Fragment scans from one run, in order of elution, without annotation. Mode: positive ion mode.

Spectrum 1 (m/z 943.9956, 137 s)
strong (>30%): 943.993
medium (5-30%): 161.052 209.078 432.765 602.690 660.936 738.294 748.290 880.875

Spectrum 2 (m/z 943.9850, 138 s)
strong (>30%): 80.948 143.056 210.121 343.892 464.678 534.766 564.940 612.864 634.676 678.683 704.759 724.822 725.206 740.774 774.459 837.386 923.035

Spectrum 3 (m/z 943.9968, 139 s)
strong (>30%): 943.997
medium (5-30%): 175.024 191.033 214.071 310.765 327.231 336.718 379.226 391.908 452.821 565.896 609.676 656.737 740.766 743.661 749.640 806.606 855.672

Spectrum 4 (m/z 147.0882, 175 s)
strong (>30%): 147.090
medium (5-30%): 91.050 100.109 104.052 108.956 117.981 130.007 131.075

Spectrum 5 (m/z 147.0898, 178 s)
strong (>30%): 147.090
medium (5-30%): 124.029 131.058 131.085 137.988
weak (<5%): 133.067

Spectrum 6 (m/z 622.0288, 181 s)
strong (>30%): 622.028
medium (5-30%): 167.996 187.068 198.861 227.931 243.997 272.931 274.941 310.935 330.930 352.892 407.191 457.988 468.740 481.023 489.160 498.891 558.019

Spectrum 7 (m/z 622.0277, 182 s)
strong (>30%): 622.030
medium (5-30%): 227.983 285.951 308.142 316.790 352.952 376.880 381.955 393.969 414.978 455.987 477.979 478.035 512.823 513.757 542.009 571.789 598.527

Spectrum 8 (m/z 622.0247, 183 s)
strong (>30%): 622.023
medium (5-30%): 133.063 161.059 192.847 229.925 245.949 246.920 248.984 286.959 290.944 331.933 351.949 395.013 423.036 476.021 517.735 527.839 539.996

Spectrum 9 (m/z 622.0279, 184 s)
strong (>30%): 622.031
medium (5-30%): 127.037 226.969 248.987 269.935 291.931 393.972 477.988 500.893 522.620 540.012
weak (<5%): 120.985 144.000 204.064 204.963 221.999 331.951 457.966

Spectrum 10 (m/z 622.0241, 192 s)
strong (>30%): 622.028
medium (5-30%): 168.002 227.915 247.907 292.911 309.941 314.934 331.953 362.916 456.001 475.977 540.014 558.019 619.918
weak (<5%): 186.958 205.978 353.974 483.032

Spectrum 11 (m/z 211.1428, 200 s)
strong (>30%): 211.143
medium (5-30%): 80.945 86.095 125.982 154.068 169.046 172.975 183.977 188.964 189.989 195.117
weak (<5%): 143.990 184.091

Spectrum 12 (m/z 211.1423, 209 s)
strong (>30%): 211.140
medium (5-30%): 84.960 86.107 99.985 136.026 164.984 175.118 184.125 187.115 188.017 192.111 193.126 207.965
weak (<5%): 86.089 127.056

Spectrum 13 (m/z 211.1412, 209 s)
strong (>30%): 211.144
medium (5-30%): 112.082 122.961 125.982 131.001 139.022 158.060 180.921 187.028 191.989 201.008
weak (<5%): 121.093

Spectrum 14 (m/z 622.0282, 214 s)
strong (>30%): 622.029
medium (5-30%): 186.975 189.096 243.940 259.954 264.927 271.932 289.953 291.920 353.956 371.016 445.927 454.417 465.933 477.973 487.399 558.007 570.211

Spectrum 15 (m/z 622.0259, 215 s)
strong (>30%): 622.030
medium (5-30%): 142.937 169.957 185.941 191.938 232.923 255.016 327.962 331.845 332.988 334.959 467.876 475.995 477.993 540.005 550.068 551.244 576.951

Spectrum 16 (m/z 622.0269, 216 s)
strong (>30%): 622.023
medium (5-30%): 182.973 187.951 246.924 248.998 267.948 286.928 289.944 393.974 394.970 415.975 455.990 475.985
weak (<5%): 188.956 190.976 209.090 274.919 356.906

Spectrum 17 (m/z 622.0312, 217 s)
strong (>30%): 622.032
medium (5-30%): 168.038 177.936 192.973 206.963 225.938 245.942 286.926 291.919 308.964 332.910 353.942 393.977 429.894 475.993 558.008 563.711 615.740

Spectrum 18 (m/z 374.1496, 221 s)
strong (>30%): 374.151
medium (5-30%): 82.063 197.069 203.061 211.100 230.133 231.090 232.099 258.079 269.106 275.080 276.089 285.939 313.102 314.095
weak (<5%): 193.116 210.973 328.146

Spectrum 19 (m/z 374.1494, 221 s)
strong (>30%): 374.147
medium (5-30%): 82.063 142.980 149.058 232.110 252.043 267.098 269.107 270.105 275.085 276.095 277.100 310.147 328.142 349.027 362.104 371.000
weak (<5%): 370.342

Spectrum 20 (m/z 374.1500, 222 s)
strong (>30%): 374.151
medium (5-30%): 227.052 269.103 276.089 283.092 314.100 322.950
weak (<5%): 82.051 202.066 228.946 228.975 236.115 245.129 251.113 260.081 327.125 331.148 344.875

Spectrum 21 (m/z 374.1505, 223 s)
strong (>30%): 374.153
medium (5-30%): 80.947 99.985 192.896 194.043 208.061 232.097 233.109 238.115 269.049 269.105 277.051 286.169 287.115 288.958 295.216 296.092 308.125

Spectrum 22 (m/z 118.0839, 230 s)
strong (>30%): 118.085
medium (5-30%): 100.074 104.936

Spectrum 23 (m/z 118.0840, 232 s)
strong (>30%): 118.085
medium (5-30%): 117.068 117.109

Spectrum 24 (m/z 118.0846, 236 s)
strong (>30%): 118.083
medium (5-30%): 76.926 116.001 116.034

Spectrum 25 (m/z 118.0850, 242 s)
strong (>30%): 118.085
medium (5-30%): 117.097

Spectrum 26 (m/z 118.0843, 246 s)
strong (>30%): 118.084
medium (5-30%): 97.006

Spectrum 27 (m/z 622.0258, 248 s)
strong (>30%): 622.030
medium (5-30%): 165.026 229.917 242.924 245.929 250.901 272.932 287.951 311.949 411.989 418.780 464.931 513.742 518.911 528.812 540.004 558.007 612.555

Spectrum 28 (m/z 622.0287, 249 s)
strong (>30%): 622.025
medium (5-30%): 201.075 229.917 247.930 254.923 269.998 274.943 284.975 290.929 316.785 367.960 478.949 507.721 513.867 527.167 540.000 573.312 604.841

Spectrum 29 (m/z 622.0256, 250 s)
strong (>30%): 622.029
medium (5-30%): 178.914 182.968 247.931 288.972 304.162 332.941 383.884 433.981 492.006 540.005 554.678
weak (<5%): 111.013 185.951 212.902 245.940 263.199 267.935

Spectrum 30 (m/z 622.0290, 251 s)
strong (>30%): 622.029
medium (5-30%): 167.028 167.929 186.950 222.987 247.931 274.931 306.054 322.079 346.838 354.732 364.990 372.957 391.851 393.973 468.915 540.004 547.904

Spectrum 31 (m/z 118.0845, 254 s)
strong (>30%): 118.084
medium (5-30%): 105.515

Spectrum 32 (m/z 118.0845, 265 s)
strong (>30%): 118.085
medium (5-30%): 116.967 117.028 118.054

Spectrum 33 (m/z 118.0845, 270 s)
strong (>30%): 118.086
medium (5-30%): 81.069 107.019

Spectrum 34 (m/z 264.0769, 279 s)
strong (>30%): 264.077
medium (5-30%): 80.945 125.008 150.971 182.083 183.093 185.068 191.939 214.074 247.051
weak (<5%): 169.064

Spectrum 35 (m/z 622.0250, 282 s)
strong (>30%): 622.028
medium (5-30%): 227.924 245.945 255.044 266.949 285.949 287.941 331.975 345.981 351.949 363.836 393.967 490.789 501.778 540.004 558.014 572.984
weak (<5%): 349.951

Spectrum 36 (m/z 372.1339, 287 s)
strong (>30%): 372.139
medium (5-30%): 147.058 172.057 185.023 217.057 254.052 255.059 262.968 327.033 339.985 348.021 354.121 354.780 358.114 369.818
weak (<5%): 286.101 287.034 319.903

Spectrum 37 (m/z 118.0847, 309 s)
strong (>30%): 118.085
medium (5-30%): 75.053 100.080

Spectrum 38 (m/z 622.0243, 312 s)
strong (>30%): 622.025
medium (5-30%): 80.947 290.922 360.010 382.371 540.002
weak (<5%): 131.947 212.912 229.917 247.938 285.952 318.927 331.021 442.757 511.908 515.024 597.995 604.840

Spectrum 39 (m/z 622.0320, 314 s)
strong (>30%): 622.029
medium (5-30%): 80.952 208.978 225.929 229.953 269.206 270.913 311.943 351.961 393.966 415.968 432.255 475.132 476.003 517.190 525.939 540.002 584.210

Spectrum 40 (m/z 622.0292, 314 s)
strong (>30%): 622.027
medium (5-30%): 198.046 201.973 247.925 311.949 327.001 331.950 332.007 351.951 452.243 540.004
weak (<5%): 186.967 227.931 229.974 289.942 382.354 396.953 429.957

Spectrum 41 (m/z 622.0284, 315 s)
strong (>30%): 622.027
medium (5-30%): 80.946 147.012 167.016 193.043 204.970 225.992 287.943 310.929 312.018 331.904 416.782 464.417 513.783 540.005 578.928 602.042 619.057

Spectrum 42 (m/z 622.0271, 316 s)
strong (>30%): 622.026
medium (5-30%): 129.051 164.058 215.915 240.930 331.956 351.962 372.700 504.591 540.004 558.024
weak (<5%): 288.996 303.295 333.048 373.967 410.008 413.978 494.739

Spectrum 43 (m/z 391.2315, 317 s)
strong (>30%): 177.089 207.097 283.149
medium (5-30%): 124.062 143.076 150.016 178.089 253.100 285.147 321.979 337.878 341.776 355.009 355.237 359.201 360.204 362.811 378.216

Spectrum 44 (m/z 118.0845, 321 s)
strong (>30%): 118.085
medium (5-30%): 76.931 91.053

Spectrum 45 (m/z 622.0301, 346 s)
strong (>30%): 622.029
medium (5-30%): 250.888 287.950 414.966 546.924
weak (<5%): 126.053 154.943 177.081 186.963 216.990 277.175 335.967 378.881 414.899 479.988 494.005 537.038 540.020

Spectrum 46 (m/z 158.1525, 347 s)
strong (>30%): 158.152
medium (5-30%): 97.924 98.108 102.091 125.001 127.096 139.072 140.104 140.992

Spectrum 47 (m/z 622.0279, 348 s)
strong (>30%): 622.030
medium (5-30%): 241.948 243.940 245.937 246.911 252.942 270.008 271.941 331.935 367.213 385.848 415.964 455.982 504.863 540.008 541.022 560.038 576.006

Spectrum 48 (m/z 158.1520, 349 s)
strong (>30%): 158.153
medium (5-30%): 83.066 102.091 112.075 127.042

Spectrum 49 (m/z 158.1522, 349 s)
strong (>30%): 158.151
medium (5-30%): 74.931 95.044 101.060 106.991 116.977 125.961 128.954 139.961

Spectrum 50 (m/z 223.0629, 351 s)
strong (>30%): 207.032 223.064
medium (5-30%): 162.939 165.054 168.103 176.107 184.952 184.972 188.029 190.998 200.972 205.164 208.035
weak (<5%): 129.065

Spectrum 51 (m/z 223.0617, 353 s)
strong (>30%): 223.062
medium (5-30%): 121.063 129.928 138.069 159.009 167.067 180.095 181.186 190.999 191.992 206.837 207.028 207.927 208.031 209.016 216.981

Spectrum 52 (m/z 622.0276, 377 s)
strong (>30%): 622.028
medium (5-30%): 112.988 214.949 269.917 270.916 310.758 364.824 385.844 392.736 393.972 424.674 439.004 451.863 502.848 539.999 558.979 584.942 596.042

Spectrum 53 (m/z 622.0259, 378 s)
strong (>30%): 622.032
medium (5-30%): 123.992 136.008 204.965 206.970 244.931 248.900 290.927 333.900 336.921 358.871 365.095 376.923 413.964 477.986 479.878 500.733 539.997

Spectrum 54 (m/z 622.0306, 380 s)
strong (>30%): 622.030
medium (5-30%): 227.923 246.919 262.002 289.975 306.937 316.954 326.874 331.941 333.181 379.139 467.131 471.780 471.837 478.991 513.337 539.998 601.097

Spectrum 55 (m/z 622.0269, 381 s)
strong (>30%): 622.029
medium (5-30%): 227.925 247.930 401.806 475.991 478.015 540.002
weak (<5%): 80.947 164.957 288.994 334.950 363.760 381.173 392.925 417.958 432.688 598.011 616.535

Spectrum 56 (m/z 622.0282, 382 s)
strong (>30%): 622.027
medium (5-30%): 157.025 228.914 229.894 239.946 259.145 267.916 288.924 289.927 296.939 331.956 393.971 424.804 459.830 479.887 539.997 558.015 592.916

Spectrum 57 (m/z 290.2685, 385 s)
strong (>30%): 290.270
medium (5-30%): 99.081 134.051 176.001 185.885 228.049 234.070 248.794 257.088 271.954 272.258
weak (<5%): 228.230

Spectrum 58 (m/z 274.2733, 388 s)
strong (>30%): 274.274
medium (5-30%): 142.057 148.967 225.987 229.993 234.061 235.163 254.248 255.253 256.186 256.268 258.146 270.055 272.264
weak (<5%): 258.081

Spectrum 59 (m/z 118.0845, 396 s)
strong (>30%): 118.085
medium (5-30%): 117.536 117.971

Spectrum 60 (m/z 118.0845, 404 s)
strong (>30%): 118.085
medium (5-30%): 117.104

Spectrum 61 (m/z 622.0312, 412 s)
strong (>30%): 622.032
medium (5-30%): 164.948 211.024 245.930 267.157 267.940 272.934 295.146 307.047 349.965 351.117 351.956 374.965 393.969 415.980 540.007 558.008 560.570

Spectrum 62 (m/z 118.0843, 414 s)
strong (>30%): 118.085
medium (5-30%): 91.008

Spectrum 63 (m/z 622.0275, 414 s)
strong (>30%): 622.028
medium (5-30%): 147.965 183.955 208.924 222.002 245.932 254.966 259.917 286.938 289.942 332.933 358.702 477.968 552.969 582.844 588.243 591.651
weak (<5%): 335.220

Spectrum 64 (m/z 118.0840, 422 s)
strong (>30%): 118.085
medium (5-30%): 105.024

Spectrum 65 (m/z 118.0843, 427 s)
strong (>30%): 118.087
medium (5-30%): 76.934 105.034

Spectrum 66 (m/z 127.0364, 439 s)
strong (>30%): 127.040
medium (5-30%): 84.959 109.018

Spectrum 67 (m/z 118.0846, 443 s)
strong (>30%): 118.085
medium (5-30%): 87.043 91.052 94.941

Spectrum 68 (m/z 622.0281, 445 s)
strong (>30%): 622.027
medium (5-30%): 247.934 248.981 270.802 395.967 410.804 488.920 521.892 540.001 558.016
weak (<5%): 221.936 223.134 246.934 356.768 448.768 537.872 573.950 607.018

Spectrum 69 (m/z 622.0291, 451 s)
strong (>30%): 622.023
medium (5-30%): 80.947 143.028 214.024 250.910 270.001 281.953 289.937 356.007 380.379 381.964 434.360 455.975 477.983 495.988 539.984
weak (<5%): 356.868 398.739

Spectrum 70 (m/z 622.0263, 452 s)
strong (>30%): 622.028
medium (5-30%): 190.141 251.183 254.929 301.928 354.860 375.029 382.343 383.841 434.825 465.923 529.003 539.026 540.013 568.036 569.916 581.608 601.011

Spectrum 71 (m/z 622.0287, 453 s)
strong (>30%): 622.028
medium (5-30%): 80.948 141.030 163.949 172.852 187.029 189.019 194.965 218.942 230.927 253.123 258.112 263.907 333.947 372.979 455.979 463.948 540.016

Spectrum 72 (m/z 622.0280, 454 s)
strong (>30%): 622.029
medium (5-30%): 129.056 206.969 220.016 225.927 227.913 228.986 229.923 311.946 328.776 331.973 335.956 356.950 380.368 414.760 418.993 457.172 477.990

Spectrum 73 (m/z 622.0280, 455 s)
strong (>30%): 168.975 206.969 267.939 477.992 540.016 558.016
medium (5-30%): 80.946 189.991 232.925 285.954 300.090 352.953 371.977 381.221 437.849 455.978 472.122 577.925

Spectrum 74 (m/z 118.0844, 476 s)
strong (>30%): 118.085
medium (5-30%): 117.066 117.102
weak (<5%): 118.161

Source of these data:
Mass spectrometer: maXis
This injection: material: brefeldin A; method: maXis; run type: standard
Data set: Standards and Controls Relating to Belizean Sediment Metabolome Analysis
